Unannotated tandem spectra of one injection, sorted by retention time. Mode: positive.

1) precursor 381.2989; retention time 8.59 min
# Mass Int.
381.297 100.00
199.027 14.12
144.995 13.55
111.125 11.38
338.331 11.24
145.105 10.66
115.031 9.94
123.124 9.94
337.191 9.80
147.121 9.66
251.050 9.37
127.111 9.22
170.997 9.08
116.982 8.94

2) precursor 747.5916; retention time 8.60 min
# Mass Int.
747.592 100.00
407.294 2.85
481.331 2.46
406.306 1.22
157.068 1.05
184.073 0.98
363.285 0.91
381.300 0.91
442.345 0.88
482.336 0.78
480.330 0.75
745.606 0.69
408.290 0.67
440.328 0.61

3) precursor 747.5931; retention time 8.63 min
# Mass Int.
747.592 100.00
481.330 4.08
407.295 4.06
157.067 2.76
406.295 1.87
745.586 1.87
363.293 1.49
442.347 1.41
111.116 1.10
184.075 1.10
381.301 1.08
435.241 1.08
146.984 1.07
219.128 1.07

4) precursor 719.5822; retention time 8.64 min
# Mass Int.
719.579 100.00
184.075 13.29
481.333 7.14
619.216 5.09
179.032 4.84
655.259 4.84
390.211 4.76
171.022 4.68
676.356 4.68
391.331 4.59
625.515 4.59
186.104 4.51
221.137 4.43
362.207 4.43

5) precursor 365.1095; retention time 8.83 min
# Mass Int.
365.109 100.00
149.026 19.34
159.116 16.42
150.025 13.66
145.104 13.09
127.987 12.65
115.083 12.50
147.120 10.61
65.983 10.32
129.069 10.17
184.884 9.88
184.075 9.45
126.007 9.16
271.241 9.01

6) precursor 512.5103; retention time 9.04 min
# Mass Int.
283.266 100.00
256.266 77.98
512.511 69.73
311.303 24.44
284.271 24.17
257.272 21.91
274.277 21.64
229.238 13.81
347.139 13.01
258.272 12.62
121.104 10.36
133.086 8.90
88.079 8.76
260.809 8.76

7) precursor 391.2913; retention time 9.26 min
# Mass Int.
149.026 100.00
167.036 10.94
150.031 10.02
179.041 9.71
120.997 7.98
122.943 6.54
219.882 6.34
225.044 6.34
121.035 6.13
389.220 6.13
169.041 5.93
149.151 5.62
252.192 5.52
178.052 5.42

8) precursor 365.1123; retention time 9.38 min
# Mass Int.
365.111 100.00
96.082 14.11
216.994 13.93
347.100 13.93
105.073 13.75
263.270 12.50
82.945 10.89
201.094 10.89
125.003 10.53
183.858 10.00
112.867 9.82
147.119 9.82
305.102 9.64
127.055 9.28

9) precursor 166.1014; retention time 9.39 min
# Mass Int.
124.090 100.00
107.062 21.15
83.061 17.26
125.096 13.23
145.082 7.77
148.088 6.91
150.071 6.48
103.054 5.32
149.072 4.32

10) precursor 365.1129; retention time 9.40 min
# Mass Int.
365.114 100.00
143.099 13.45
184.080 12.71
149.030 11.51
97.082 10.76
93.072 10.46
161.134 10.31
347.099 10.31
145.098 8.52
279.140 8.22
189.073 8.07
276.876 7.62
291.167 7.62
347.193 7.48

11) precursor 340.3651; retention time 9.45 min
# Mass Int.
340.367 100.00
184.075 13.46
108.091 6.91
82.070 6.73
134.099 6.56
91.058 6.38
100.079 6.11
121.099 5.67
240.253 5.40
338.284 5.40
163.116 5.22
306.114 5.22
133.106 4.87
88.077 4.69

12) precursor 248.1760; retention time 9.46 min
# Mass Int.
124.091 100.00
148.092 25.73
165.115 13.44
125.096 7.14
107.066 7.04
136.061 6.20
189.114 6.20
149.084 6.09
140.059 5.46
93.970 5.15
233.045 5.04
233.136 4.52
207.130 4.41

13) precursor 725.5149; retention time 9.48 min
# Mass Int.
184.078 100.00
87.048 96.68
203.133 80.91
117.095 78.17
229.141 34.25
261.176 33.94
175.137 31.81
262.178 29.39
591.389 28.49
365.122 27.27
140.971 26.98
119.099 26.05
278.264 25.76
399.255 25.46

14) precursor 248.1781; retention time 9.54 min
# Mass Int.
124.091 100.00
148.091 35.79
125.090 18.32
124.060 10.53
166.104 10.53
149.098 10.10
108.066 9.81
165.123 9.67
52.994 9.52
190.126 9.09
143.093 8.08
83.060 6.78
204.180 6.49
126.007 6.35

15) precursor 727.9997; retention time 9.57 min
# Mass Int.
727.995 100.00
87.047 81.12
184.081 59.19
705.498 32.91
200.132 32.41
475.303 32.15
203.134 28.31
704.489 27.30
157.126 26.02
229.152 22.45
417.255 22.45
122.110 21.42
341.197 20.92
319.217 20.66

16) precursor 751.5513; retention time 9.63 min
# Mass Int.
87.046 100.00
203.132 65.87
233.178 59.13
175.137 44.24
117.093 37.33
184.078 31.08
145.088 25.32
88.050 19.87
291.227 18.75
585.775 18.75
229.144 18.43
707.472 18.43
341.204 16.66
417.262 15.22

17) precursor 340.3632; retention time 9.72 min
# Mass Int.
340.366 100.00
102.094 18.76
86.100 16.44
214.226 14.12
338.203 13.73
97.104 13.34
213.135 12.96
142.135 12.57
184.082 12.38
228.244 12.38
303.317 12.19
267.190 11.99
93.070 11.60
154.124 11.60

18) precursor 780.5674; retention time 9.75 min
# Mass Int.
184.076 100.00
87.046 76.56
203.133 37.08
175.139 36.72
319.221 36.35
233.175 31.54
261.170 30.44
145.091 29.15
515.321 25.27
117.095 23.99
417.255 20.30
284.161 15.12
689.463 14.76
780.559 14.58

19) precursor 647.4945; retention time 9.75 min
# Mass Int.
647.495 100.00
479.378 75.63
480.382 35.94
219.176 31.54
335.224 20.36
317.204 17.57
154.131 15.17
617.911 15.17
95.091 14.37
231.212 14.37
169.124 13.77
645.475 13.38
223.066 13.17
235.128 12.77

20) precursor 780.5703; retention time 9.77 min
# Mass Int.
87.046 100.00
184.077 63.96
233.181 53.27
203.131 50.98
117.095 40.48
200.128 34.35
175.138 27.83
319.215 23.50
115.078 16.22
145.090 15.45
204.136 14.82
157.124 13.16
417.254 12.26
234.177 12.13

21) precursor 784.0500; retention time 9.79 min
# Mass Int.
87.046 100.00
203.132 85.94
261.172 63.67
184.077 48.19
175.138 35.21
145.090 32.08
319.216 25.66
157.128 24.41
457.279 23.94
341.199 23.47
117.094 23.16
475.295 22.38
417.258 22.07
137.114 21.59

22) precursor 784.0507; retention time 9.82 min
# Mass Int.
87.046 100.00
184.074 52.39
203.131 45.14
175.137 25.39
117.094 24.43
261.178 19.85
707.468 12.78
229.143 12.31
233.181 10.69
480.391 10.69
417.258 10.59
516.344 10.59
145.089 10.30
262.174 10.11

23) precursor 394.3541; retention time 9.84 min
# Mass Int.
394.354 100.00
134.099 20.57
323.266 4.07
135.102 3.08
322.260 2.84
106.066 0.97

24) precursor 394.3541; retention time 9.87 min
# Mass Int.
394.354 100.00
134.100 18.41
323.265 4.78
322.259 3.34
324.266 2.58
135.103 1.91
355.261 1.25
379.320 0.89
106.065 0.85
150.032 0.83
91.928 0.74

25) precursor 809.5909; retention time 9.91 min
# Mass Int.
87.046 100.00
203.131 91.26
233.179 71.24
145.088 61.82
117.094 42.21
204.136 30.05
175.137 29.91
261.176 23.74
475.297 22.46
291.221 21.89
319.213 20.17
229.145 18.88
115.077 17.31
533.339 17.31

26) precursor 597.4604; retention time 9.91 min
# Mass Int.
597.460 100.00
317.216 37.67
318.215 27.61
270.248 15.04
531.406 12.41
277.219 11.63
133.106 9.53
195.101 8.92
285.248 8.04
144.082 7.43
136.072 7.26
159.130 7.08
95.093 6.82
89.065 6.21

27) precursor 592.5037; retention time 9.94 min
# Mass Int.
277.223 100.00
125.099 60.94
97.104 41.87
135.120 41.31
171.106 40.89
95.088 38.94
295.229 35.74
105.072 34.08
278.226 31.42
155.111 28.37
310.316 27.39
163.117 25.32
259.212 25.17
123.119 24.76

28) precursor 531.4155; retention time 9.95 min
# Mass Int.
105.003 100.00
345.217 16.17
531.413 15.01
106.005 9.71
159.014 6.53
291.202 6.09
365.116 5.87
115.027 5.52
346.220 4.38

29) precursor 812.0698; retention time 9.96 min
# Mass Int.
87.046 100.00
203.132 95.80
261.173 45.17
200.127 35.60
117.093 33.91
157.127 28.15
233.178 27.61
341.197 20.42
417.256 20.42
234.181 16.63
175.136 16.49
591.382 15.83
319.214 15.71
145.091 15.19

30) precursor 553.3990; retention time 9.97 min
# Mass Int.
313.187 100.00
553.399 46.36
314.190 19.15
263.204 11.27
312.178 6.53
315.186 6.29

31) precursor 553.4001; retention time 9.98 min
# Mass Int.
313.187 100.00
553.399 42.46
314.189 18.95
263.203 11.80
315.185 7.67

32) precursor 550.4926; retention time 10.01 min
# Mass Int.
270.248 100.00
313.187 55.91
271.251 27.59
106.088 8.38
227.207 7.42
368.327 6.14
88.077 5.24
288.259 5.18
314.186 4.73

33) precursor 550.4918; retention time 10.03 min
# Mass Int.
270.248 100.00
271.249 28.81
313.185 20.96
307.270 9.56
106.088 8.27
368.320 7.45
314.191 6.57
288.257 5.53
107.092 4.37
350.306 4.21

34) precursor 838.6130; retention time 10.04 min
# Mass Int.
87.046 100.00
203.131 80.37
117.093 66.46
175.136 47.29
261.177 40.43
176.141 32.25
115.078 30.93
319.221 30.76
233.178 28.81
359.208 28.81
157.125 26.68
417.253 20.79
204.139 20.30
341.205 19.80

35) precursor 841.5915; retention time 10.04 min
# Mass Int.
87.046 100.00
203.132 93.46
117.094 82.28
145.089 61.18
261.176 41.21
233.180 37.43
229.144 32.25
341.203 31.57
765.508 25.27
115.076 23.33
200.128 22.35
175.138 19.13
292.219 17.87
475.295 16.89

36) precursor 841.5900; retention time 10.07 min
# Mass Int.
87.046 100.00
203.130 95.31
117.093 29.83
175.138 29.37
99.084 26.25
261.176 23.34
319.217 19.62
841.587 19.02
115.077 18.90
233.181 18.90
399.244 17.57
359.212 17.33
515.317 17.09
139.074 16.37

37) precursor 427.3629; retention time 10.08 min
# Mass Int.
165.095 100.00
205.124 25.37
149.100 24.40
163.116 22.95
137.097 20.70
191.114 20.54
219.146 19.58
175.115 18.95
177.095 18.30
173.100 17.18
175.154 16.21
201.132 16.21
203.112 14.61
166.100 13.81

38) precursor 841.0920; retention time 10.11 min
# Mass Int.
87.046 100.00
203.134 82.08
417.256 60.45
261.177 51.86
117.094 45.46
233.177 34.50
287.188 31.54
229.147 29.15
707.459 28.61
145.090 27.54
591.378 27.54
765.504 27.54
258.169 25.93
262.177 25.66

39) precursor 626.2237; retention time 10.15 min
# Mass Int.
223.067 100.00
285.017 77.98
299.069 76.42
356.074 76.42
313.282 66.80
341.024 64.01
225.053 59.62
372.101 59.62
339.296 46.80
589.486 46.41
355.075 44.41
623.051 41.60
268.985 39.60
345.245 37.99

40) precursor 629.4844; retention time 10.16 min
# Mass Int.
629.485 100.00
317.216 21.85
299.070 9.64
373.241 7.02
339.292 6.37
286.019 6.17
283.048 5.91
360.055 5.91
314.280 5.64
110.846 5.38
177.133 4.99
427.231 4.99
349.233 4.40
111.104 4.33

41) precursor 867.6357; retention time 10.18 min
# Mass Int.
203.133 100.00
87.047 72.27
233.180 44.58
117.093 43.41
261.171 38.82
175.136 38.16
88.050 32.15
417.250 22.62
785.527 21.57
99.083 19.08
200.126 18.43
319.218 18.16
399.241 15.43
204.136 14.77

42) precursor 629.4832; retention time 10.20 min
# Mass Int.
629.486 100.00
317.217 28.71
313.286 7.67
373.233 7.49
314.285 5.89
318.219 5.77
95.078 5.35
190.030 4.46
615.504 4.46
595.542 4.28
585.730 4.16
101.085 4.10
119.092 4.10
99.084 4.04

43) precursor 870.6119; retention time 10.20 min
# Mass Int.
87.046 100.00
203.132 56.74
117.093 33.76
233.178 28.27
261.172 23.52
417.252 17.38
88.049 15.82
175.138 15.41
145.091 15.16
823.550 12.95
231.163 11.97
649.435 11.40
258.168 11.07
291.220 10.90

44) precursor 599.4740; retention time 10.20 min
# Mass Int.
317.214 100.00
599.475 66.65
533.425 35.18
313.279 29.13
314.273 16.21
318.217 15.94
205.111 11.99
148.118 10.94
327.260 10.54
112.122 10.14
95.089 9.48
271.234 9.36
319.226 8.96
121.107 8.70

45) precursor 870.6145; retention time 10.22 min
# Mass Int.
87.046 100.00
203.133 53.61
117.093 43.63
175.137 33.23
261.175 31.01
88.050 25.37
145.090 24.48
200.127 21.48
319.219 19.60
591.384 19.60
229.146 16.94
475.294 16.61
115.076 16.39
157.131 16.17

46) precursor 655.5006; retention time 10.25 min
# Mass Int.
655.497 100.00
318.219 18.95
373.244 16.58
317.217 16.44
278.228 11.58
111.116 9.47
93.070 9.21
423.950 8.55
224.142 8.42
647.440 8.29
653.453 7.76
653.494 7.50
107.090 7.37
79.059 7.10

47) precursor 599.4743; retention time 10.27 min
# Mass Int.
599.473 100.00
317.214 57.67
313.274 10.41
318.222 10.21
93.074 9.30
533.421 7.53
85.104 7.26
133.091 7.14
499.378 6.68
107.090 6.48
319.233 6.02
137.135 4.97
127.118 4.91
109.068 4.78

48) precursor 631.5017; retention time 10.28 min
# Mass Int.
631.500 100.00
629.484 26.59
313.274 20.83
586.536 20.41
337.281 17.32
561.442 17.11
339.298 15.47
585.542 15.05
123.122 14.43
151.121 14.43
113.061 13.61
318.280 13.20
122.109 12.78
145.103 12.78

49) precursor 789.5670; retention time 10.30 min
# Mass Int.
157.125 100.00
115.081 66.36
233.183 53.86
175.137 52.15
291.231 45.26
273.214 40.94
371.247 38.79
117.095 35.77
206.140 35.35
295.195 34.06
215.168 32.32
95.092 31.47
177.126 31.03
97.068 28.88

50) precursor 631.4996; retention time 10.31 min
# Mass Int.
631.501 100.00
313.285 17.49
339.293 16.32
351.258 15.45
319.230 14.58
314.296 13.56
585.540 13.56
375.261 12.10
263.244 11.66
105.073 11.22
347.267 10.21
256.157 9.91
613.461 9.77
145.086 9.62

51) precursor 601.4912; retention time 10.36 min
# Mass Int.
601.491 100.00
319.230 40.82
599.473 16.66
317.215 13.94
125.075 8.83
81.071 6.23
155.149 5.46
318.217 5.32
280.243 5.25
317.250 4.76
320.234 4.55
133.106 4.48
203.135 4.48
459.367 4.41

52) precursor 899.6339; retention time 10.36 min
# Mass Int.
87.046 100.00
200.126 68.07
117.094 62.74
175.137 59.42
203.133 59.42
261.174 30.81
533.332 27.27
115.078 26.39
341.195 25.49
204.136 24.83
146.089 23.28
145.092 22.17
881.591 21.95
215.168 21.51

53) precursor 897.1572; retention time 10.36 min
# Mass Int.
87.046 100.00
117.093 93.46
203.132 88.28
261.176 54.54
233.184 53.03
175.133 42.60
229.144 35.23
319.224 30.44
115.076 24.35
349.265 23.05
200.130 22.83
157.126 22.39
331.256 19.79
878.621 18.91

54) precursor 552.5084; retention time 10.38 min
# Mass Int.
270.249 100.00
271.252 17.75
106.088 12.84
370.339 7.05
288.251 7.02
88.077 6.07
309.287 6.07
272.255 6.01
352.327 5.38
552.506 4.94
227.204 4.28

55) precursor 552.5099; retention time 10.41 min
# Mass Int.
270.249 100.00
271.252 22.80
227.211 12.96
88.077 12.48
550.632 10.48
309.284 10.16
133.088 7.92
370.345 6.56
203.141 5.92
313.187 5.92
264.281 5.76
228.213 5.60
215.093 5.52
283.269 5.44

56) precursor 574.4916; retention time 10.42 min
# Mass Int.
270.247 100.00
574.500 30.42
271.249 24.16
130.166 18.12
265.184 17.00
566.934 16.11
137.087 15.88
271.291 15.44
543.375 15.44
572.551 14.32
312.871 14.10
292.288 13.65
169.099 12.98
238.125 12.76

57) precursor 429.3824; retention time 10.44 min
# Mass Int.
165.096 100.00
205.127 26.12
177.096 22.92
164.088 21.36
175.115 16.17
163.116 15.04
166.098 13.56
191.114 12.90
149.100 11.25
219.144 9.55
429.383 8.28
109.103 8.06
215.149 7.59
201.135 7.19

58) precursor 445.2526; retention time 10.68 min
# Mass Int.
445.255 100.00
399.246 35.28
443.315 16.37
443.345 14.90
400.245 12.73
335.246 11.82
341.206 11.82
93.036 11.09
252.128 10.00
117.094 9.82
215.137 9.82
207.128 9.64
185.142 9.45
342.212 9.27

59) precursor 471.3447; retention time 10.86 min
# Mass Int.
471.347 100.00
117.966 15.26
187.150 13.34
433.287 12.50
469.391 12.08
379.324 11.87
125.072 11.44
425.313 11.44
313.166 11.02
458.480 11.02
172.121 10.80
134.100 10.38
243.164 10.17
426.002 9.95

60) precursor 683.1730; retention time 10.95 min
# Mass Int.
551.347 100.00
607.410 79.39
495.284 72.22
608.419 66.16
663.475 52.15
552.351 51.56
496.287 46.46
664.482 27.76
439.223 24.46
203.137 24.05
665.483 22.07
87.048 18.70
497.295 15.73
175.138 15.49

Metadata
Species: Homo sapiens
Acquired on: maXis
Method: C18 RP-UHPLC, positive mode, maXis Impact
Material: breast milk
Extract: 80% methanol
Dataset: Breast Milk metabolomics - Solvent Screen - take 2
